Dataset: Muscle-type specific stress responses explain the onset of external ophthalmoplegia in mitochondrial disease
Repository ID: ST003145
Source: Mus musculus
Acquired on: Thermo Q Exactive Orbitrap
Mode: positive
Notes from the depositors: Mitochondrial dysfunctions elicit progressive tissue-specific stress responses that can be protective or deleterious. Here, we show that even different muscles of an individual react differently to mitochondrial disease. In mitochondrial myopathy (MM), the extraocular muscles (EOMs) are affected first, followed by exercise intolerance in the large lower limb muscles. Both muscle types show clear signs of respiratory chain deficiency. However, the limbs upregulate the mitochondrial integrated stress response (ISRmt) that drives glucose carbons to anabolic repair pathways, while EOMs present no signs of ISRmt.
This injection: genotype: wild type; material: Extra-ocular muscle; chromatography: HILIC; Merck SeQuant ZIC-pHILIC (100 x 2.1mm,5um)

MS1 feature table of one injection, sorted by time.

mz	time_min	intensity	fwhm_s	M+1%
274.081	6.57	5.5e5	14	-
219.097	6.57	4.7e5	20	-
84.044	6.57	3.8e5	7	-
55.029	6.57	3.7e5	10	-
137.068	6.57	3.6e5	14	-
75.100	6.57	3.4e5	71	-
171.076	6.57	2.9e5	13	-
154.063	6.57	2.4e5	13	-
172.133	6.57	1.3e5	9	-
409.122	6.57	1.3e5	10	-
295.066	6.59	1.1e6	20	-
137.055	6.59	7.1e5	16	-
197.078	6.59	6.7e5	14	-
58.065	6.59	5.4e5	8	-
190.082	6.59	5.2e5	12	-
307.151	6.59	2.3e5	27	-
59.073	6.59	2.2e5	10	-
200.085	6.59	2.1e5	12	-
148.097	6.61	5.7e5	30	-
160.062	6.61	5.2e5	19	-
136.919	6.61	1.8e5	7	-
117.102	6.61	1.6e5	56	-
234.206	6.61	1.5e5	21	-
328.223	6.63	4.4e5	33	-
137.005	6.63	3.9e5	10	-
191.103	6.67	6.6e5	29	-
327.141	6.67	2.6e5	27	-
205.120	6.67	2.1e5	15	-
195.099	6.67	1.3e5	8	-
335.006	6.67	1.2e5	15	-
137.033	6.69	1.5e5	12	-
381.070	6.71	2.1e5	20	-
360.107	6.73	3.7e5	29	-
495.142	6.73	2.0e5	13	-
688.154	6.73	2.0e5	16	-
95.024	6.73	1.1e5	17	-
145.105	6.75	2.0e6	23	-
364.136	6.77	4.4e5	28	-
212.090	6.77	1.1e5	13	-
62.043	6.79	2.2e6	7	-
98.096	6.79	1.6e5	20	-
122.075	6.81	3.6e5	21	-
219.086	6.81	1.8e5	24	-
62.043	6.83	2.1e6	13	-
261.127	6.83	4.6e5	23	-
202.155	6.83	2.4e5	13	-
197.059	6.83	2.4e5	17	-
361.099	6.83	1.6e5	26	-
62.037	6.84	1.5e6	27	-
122.069	6.84	2.3e5	19	-
184.064	6.86	3.9e5	16	-
151.144	6.86	1.1e5	9	-
112.050	6.88	4.8e5	33	-
176.139	6.88	4.0e5	19	-
490.198	6.88	2.4e5	19	-
237.097	6.88	2.3e5	21	-
321.202	6.88	1.7e5	12	-
381.085	6.88	1.5e5	22	-
250.051	6.88	1.4e5	26	-
455.188	6.88	1.3e5	10	-
144.138	6.88	9.6e4	10	-
205.120	6.90	3.9e5	15	-
315.158	6.90	1.2e5	9	-
61.042	6.92	1.1e6	19	-
61.042	6.92	7.6e5	10	-
263.168	6.92	7.3e5	51	-
166.053	6.92	2.9e5	12	-
61.091	6.92	1.6e5	14	-
408.209	6.92	1.4e5	22	-
200.045	6.92	1.2e5	23	-
152.071	6.92	1.0e5	12	-
200.165	6.92	1.0e5	9	-
61.038	6.94	5.4e5	12	-
132.108	6.94	3.9e5	13	-
61.045	6.94	2.9e5	13	-
204.095	6.94	2.0e5	6	-
397.059	6.94	1.5e5	20	-
85.028	6.96	7.7e5	9	-
228.098	6.96	6.1e5	30	-
368.191	6.96	2.5e5	14	-
204.101	6.98	2.6e5	7	-
58.065	7.00	1.1e6	16	-
310.176	7.00	2.5e5	7	-
186.185	7.00	1.7e5	23	-
84.081	7.00	1.6e5	9	-
319.115	7.00	1.1e5	14	-
129.102	7.00	1.0e5	16	-
97.040	7.02	4.3e5	10	-
119.083	7.02	1.1e5	10	-
69.045	7.04	2.2e6	5	-
218.139	7.04	2.1e6	5	-
85.028	7.04	1.4e6	5	-
218.211	7.04	1.1e6	5	-
268.104	7.04	1.1e6	5	-
116.107	7.04	7.5e5	29	-
141.066	7.04	5.0e5	16	-
132.106	7.04	5.0e5	16	-
203.183	7.04	4.7e5	8	-
328.160	7.04	4.5e5	17	-
134.106	7.04	4.1e5	16	-
